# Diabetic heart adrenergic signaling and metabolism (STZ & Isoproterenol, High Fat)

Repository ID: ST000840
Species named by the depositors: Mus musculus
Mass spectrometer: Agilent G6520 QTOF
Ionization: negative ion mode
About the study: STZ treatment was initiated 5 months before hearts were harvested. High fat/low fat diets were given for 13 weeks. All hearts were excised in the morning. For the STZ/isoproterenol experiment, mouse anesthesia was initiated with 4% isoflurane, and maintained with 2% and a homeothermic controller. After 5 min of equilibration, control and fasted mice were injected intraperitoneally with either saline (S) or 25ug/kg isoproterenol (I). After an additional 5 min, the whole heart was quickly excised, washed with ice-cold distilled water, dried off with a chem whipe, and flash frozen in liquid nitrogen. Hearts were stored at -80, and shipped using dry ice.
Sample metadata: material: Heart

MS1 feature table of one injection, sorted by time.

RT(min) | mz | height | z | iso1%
20.08 | 391.231 | 8.0e2 | - | -
20.10 | 418.216 | 1.1e3 | - | -
20.10 | 442.843 | 9.9e2 | - | -
20.10 | 402.977 | 9.1e2 | - | -
20.10 | 276.033 | 7.8e2 | - | -
20.10 | 409.259 | 7.6e2 | - | -
20.12 | 212.918 | 7.5e2 | - | -
20.13 | 515.257 | 1.3e3 | - | -
20.15 | 137.927 | 9.0e2 | - | -
20.15 | 248.956 | 7.2e2 | - | -
20.17 | 276.917 | 7.3e2 | - | -
20.18 | 446.230 | 1.1e3 | - | -
20.18 | 431.252 | 7.3e2 | - | -
20.18 | 177.027 | 7.3e2 | - | -
20.20 | 404.215 | 7.5e2 | - | -
20.21 | 174.046 | 1.1e3 | - | -
20.21 | 249.026 | 1.1e3 | - | -
20.21 | 321.178 | 9.8e2 | - | -
20.21 | 607.352 | 8.6e2 | - | -
20.21 | 347.074 | 7.6e2 | - | -
20.21 | 161.831 | 7.1e2 | - | -
20.23 | 504.271 | 1.0e3 | - | -
20.23 | 637.317 | 8.7e2 | - | -
20.25 | 519.251 | 7.9e2 | - | -
20.25 | 371.854 | 7.4e2 | - | -
20.26 | 260.905 | 1.1e3 | - | -
20.26 | 255.218 | 7.9e2 | - | -
20.26 | 348.858 | 7.2e2 | - | -
20.28 | 477.244 | 1.3e3 | - | -
20.28 | 490.264 | 1.2e3 | - | -
20.28 | 215.900 | 8.2e2 | - | -
20.28 | 216.901 | 7.5e2 | - | -
20.30 | 544.278 | 7.8e2 | - | -
20.31 | 380.883 | 7.1e2 | - | -
20.33 | 513.265 | 7.7e2 | - | -
20.35 | 347.073 | 8.2e2 | - | -
20.35 | 235.097 | 7.4e2 | - | -
20.35 | 671.310 | 7.3e2 | - | -
20.36 | 491.244 | 1.2e3 | - | -
20.36 | 446.220 | 1.0e3 | - | -
20.38 | 474.241 | 7.6e2 | - | -
20.40 | 278.138 | 8.4e2 | - | -
20.40 | 196.984 | 8.3e2 | - | -
20.41 | 505.257 | 1.3e3 | - | -
20.41 | 515.262 | 1.2e3 | - | -
20.41 | 275.090 | 1.1e3 | - | -
20.41 | 313.889 | 8.2e2 | - | -
20.43 | 212.919 | 7.4e2 | - | -
20.43 | 347.190 | 7.3e2 | - | -
20.43 | 256.947 | 7.1e2 | - | -
20.45 | 513.272 | 1.1e3 | - | -
20.48 | 330.907 | 1.2e3 | - | -
20.48 | 253.003 | 9.2e2 | - | -
20.50 | 464.258 | 8.2e2 | - | -
20.51 | 270.885 | 1.0e3 | - | -
20.51 | 472.233 | 8.2e2 | - | -
20.51 | 173.063 | 7.1e2 | - | -
20.53 | 235.908 | 1.1e3 | - | -
20.53 | 517.251 | 9.6e2 | - | -
20.55 | 459.285 | 1.2e3 | - | -
20.55 | 418.212 | 9.0e2 | - | -
20.55 | 419.241 | 7.7e2 | - | -
20.55 | 291.083 | 7.3e2 | - | -
20.56 | 278.136 | 9.6e2 | - | -
20.56 | 216.904 | 9.2e2 | - | -
20.58 | 499.260 | 7.5e2 | - | -
20.60 | 491.237 | 1.3e3 | - | -
20.61 | 464.248 | 7.2e2 | - | -
20.61 | 271.083 | 7.1e2 | - | -
20.65 | 339.016 | 1.1e3 | - | -
20.65 | 208.057 | 8.4e2 | - | -
20.66 | 260.906 | 1.3e3 | - | -
20.66 | 617.319 | 8.5e2 | - | -
20.66 | 192.897 | 8.2e2 | - | -
20.66 | 196.982 | 7.2e2 | - | -
20.66 | 474.248 | 7.2e2 | - | -
20.68 | 391.233 | 7.9e2 | - | -
20.68 | 617.315 | 7.4e2 | - | -
20.70 | 273.867 | 1.4e3 | - | -
20.70 | 138.928 | 1.2e3 | - | -
20.70 | 529.263 | 8.1e2 | - | -
20.71 | 409.262 | 7.5e2 | - | -
20.71 | 637.324 | 7.2e2 | - | -
20.73 | 350.841 | 1.3e3 | - | -
20.73 | 515.258 | 1.2e3 | - | -
20.73 | 211.064 | 1.0e3 | - | -
20.73 | 513.270 | 8.2e2 | - | -
20.73 | 486.233 | 7.6e2 | - | -
20.75 | 397.846 | 9.0e2 | - | -
20.75 | 380.886 | 8.3e2 | - | -
20.76 | 450.285 | 1.2e3 | - | -
20.76 | 464.257 | 7.2e2 | - | -
20.78 | 501.246 | 1.3e3 | - | -
20.78 | 406.227 | 9.7e2 | - | -
20.78 | 209.052 | 7.9e2 | - | -
20.80 | 530.294 | 9.0e2 | - | -
20.81 | 365.868 | 1.3e3 | - | -
20.83 | 270.894 | 8.5e2 | - | -
20.83 | 332.899 | 7.0e2 | - | -
20.84 | 475.271 | 9.8e2 | - | -
20.86 | 249.025 | 9.5e2 | - | -
20.86 | 418.219 | 9.5e2 | - | -
20.86 | 253.003 | 9.5e2 | - | -
20.86 | 529.269 | 9.0e2 | - | -
20.86 | 365.207 | 8.3e2 | - | -
20.89 | 174.048 | 1.2e3 | - | -
20.89 | 318.131 | 7.7e2 | - | -
20.91 | 211.919 | 1.1e3 | - | -
20.91 | 255.218 | 1.0e3 | - | -
20.93 | 348.859 | 7.4e2 | - | -
20.94 | 283.246 | 7.9e2 | - | -
20.96 | 491.239 | 1.0e3 | - | -
20.96 | 249.022 | 8.4e2 | - | -
20.96 | 278.141 | 8.0e2 | - | -
20.96 | 465.234 | 8.0e2 | - | -
20.96 | 517.255 | 7.6e2 | - | -
20.96 | 212.915 | 7.0e2 | - | -
20.99 | 445.255 | 7.8e2 | - | -
20.99 | 391.227 | 7.6e2 | - | -
21.03 | 448.248 | 9.6e2 | - | -
21.04 | 176.883 | 1.0e3 | - | -
21.06 | 339.018 | 9.9e2 | - | -
21.06 | 176.913 | 8.6e2 | - | -
21.08 | 490.265 | 1.2e3 | - | -
21.08 | 476.308 | 1.1e3 | - | -
21.08 | 195.898 | 1.0e3 | - | -
21.08 | 250.967 | 9.2e2 | - | -
21.08 | 177.026 | 8.6e2 | - | -
21.09 | 275.090 | 1.0e3 | - | -
21.09 | 278.136 | 7.8e2 | - | -
21.11 | 419.256 | 9.9e2 | - | -
21.11 | 499.256 | 8.3e2 | - | -
21.13 | 691.946 | 9.6e2 | - | -
21.13 | 208.058 | 7.2e2 | - | -
21.16 | 278.138 | 8.9e2 | - | -
21.16 | 412.805 | 8.4e2 | - | -
21.16 | 235.096 | 8.1e2 | - | -
21.16 | 637.324 | 7.7e2 | - | -
21.16 | 249.024 | 7.5e2 | - | -
21.18 | 418.216 | 1.1e3 | - | -
21.18 | 513.269 | 9.1e2 | - | -
21.18 | 276.917 | 7.8e2 | - | -
21.19 | 488.263 | 1.3e3 | - | -
21.19 | 450.279 | 1.0e3 | - | -
21.19 | 448.251 | 9.2e2 | - | -
21.19 | 211.063 | 7.6e2 | - | -
21.21 | 338.879 | 1.3e3 | - | -
21.21 | 330.907 | 1.2e3 | - | -
21.23 | 635.330 | 1.1e3 | - | -
21.23 | 444.223 | 1.1e3 | - | -
21.23 | 217.089 | 7.9e2 | - | -
21.23 | 380.880 | 7.3e2 | - | -
21.24 | 195.894 | 8.3e2 | - | -
21.24 | 445.259 | 7.0e2 | - | -
21.26 | 501.241 | 1.2e3 | - | -
21.26 | 327.001 | 1.0e3 | - | -
21.26 | 345.072 | 9.7e2 | - | -
21.26 | 197.944 | 8.3e2 | - | -
21.26 | 465.234 | 7.2e2 | - | -
21.29 | 365.205 | 8.8e2 | - | -
21.29 | 404.213 | 8.4e2 | - | -
21.29 | 208.056 | 7.4e2 | - | -
21.31 | 459.283 | 1.1e3 | - | -
21.31 | 235.907 | 8.9e2 | - | -
21.33 | 491.245 | 1.2e3 | - | -
21.38 | 176.910 | 9.9e2 | - | -
21.39 | 276.915 | 1.1e3 | - | -
21.39 | 177.028 | 7.4e2 | - | -
21.39 | 502.241 | 7.1e2 | - | -
21.41 | 515.263 | 9.3e2 | - | -
21.41 | 249.026 | 8.3e2 | - | -
21.41 | 211.918 | 8.1e2 | - | -
21.43 | 371.849 | 8.4e2 | - | -
21.43 | 470.232 | 8.1e2 | - | -
21.43 | 209.050 | 7.2e2 | - | -
21.43 | 529.268 | 7.1e2 | - | -
21.44 | 499.246 | 7.1e2 | - | -
21.44 | 500.815 | 7.1e2 | - | -
21.44 | 197.945 | 7.1e2 | - | -
21.46 | 398.844 | 9.2e2 | - | -
21.46 | 372.850 | 7.3e2 | - | -
21.48 | 327.003 | 8.4e2 | - | -
21.49 | 505.256 | 9.0e2 | - | -
21.51 | 330.901 | 1.4e3 | - | -
21.51 | 416.245 | 1.2e3 | - | -
21.51 | 339.015 | 8.8e2 | - | -
21.51 | 253.004 | 7.8e2 | - | -
21.52 | 314.892 | 1.4e3 | - | -
21.52 | 607.354 | 7.1e2 | - | -
21.52 | 418.213 | 7.1e2 | - | -
21.54 | 938.956 | 8.5e2 | - | -
21.54 | 368.865 | 8.1e2 | - | -
21.54 | 134.963 | 7.7e2 | - | -
21.56 | 488.256 | 1.4e3 | - | -
21.56 | 177.026 | 7.8e2 | - | -
21.57 | 216.901 | 9.7e2 | - | -
21.57 | 208.059 | 9.1e2 | - | -
21.59 | 477.246 | 1.3e3 | - | -
21.61 | 444.218 | 8.7e2 | - | -
21.62 | 192.057 | 8.1e2 | - | -
